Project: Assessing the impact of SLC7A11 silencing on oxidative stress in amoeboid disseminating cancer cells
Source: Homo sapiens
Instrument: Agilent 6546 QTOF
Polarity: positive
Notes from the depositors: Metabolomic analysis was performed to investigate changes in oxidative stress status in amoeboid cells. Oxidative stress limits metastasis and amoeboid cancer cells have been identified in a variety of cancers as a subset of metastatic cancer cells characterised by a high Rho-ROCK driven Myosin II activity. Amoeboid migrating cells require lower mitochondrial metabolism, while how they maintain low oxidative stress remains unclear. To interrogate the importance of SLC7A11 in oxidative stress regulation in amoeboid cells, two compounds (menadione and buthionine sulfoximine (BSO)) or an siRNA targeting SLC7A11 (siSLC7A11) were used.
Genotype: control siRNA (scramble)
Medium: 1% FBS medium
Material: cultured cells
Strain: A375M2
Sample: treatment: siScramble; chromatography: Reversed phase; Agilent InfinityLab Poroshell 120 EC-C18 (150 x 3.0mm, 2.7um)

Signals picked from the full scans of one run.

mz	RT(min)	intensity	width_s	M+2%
304.311	18.69	3.4e3	8	-
355.243	18.69	2.9e3	13	-
341.172	18.69	2.9e3	9	-
539.208	18.69	2.8e3	10	-
732.554	18.71	3.5e3	5	-
313.319	18.71	3.3e3	21	-
804.489	18.71	3.1e3	14	-
431.295	18.72	4.6e3	9	-
481.264	18.72	4.0e3	10	-
167.042	18.72	3.6e3	49	-
1069.779	18.72	3.5e3	12	-
320.203	18.72	2.8e3	21	-
387.270	18.74	5.2e3	9	-
416.290	18.74	2.8e3	6	-
550.625	18.76	5.1e3	20	-
1051.808	18.76	4.8e3	13	-
394.254	18.76	3.8e3	30	-
821.515	18.76	3.6e3	51	-
1083.802	18.76	3.5e3	4	-
481.275	18.76	3.3e3	9	-
770.847	18.76	3.1e3	54	-
532.454	18.76	2.8e3	29	-
340.355	18.76	2.6e3	7	-
358.365	18.77	4.9e3	9	-
584.379	18.77	4.3e3	27	-
755.545	18.77	4.3e3	7	-
108.080	18.77	2.8e3	6	-
305.244	18.77	2.6e3	38	-
391.324	18.79	6.8e3	9	-
168.037	18.79	5.2e3	32	-
851.555	18.79	4.6e3	8	-
430.911	18.79	3.8e3	74	-
570.383	18.79	3.6e3	41	-
464.371	18.79	3.3e3	25	-
663.454	18.79	3.0e3	33	-
471.218	18.79	3.0e3	17	-
244.130	18.81	6.1e3	7	-
798.584	18.81	4.7e3	44	-
809.597	18.81	3.8e3	17	-
566.889	18.81	2.9e3	9	-
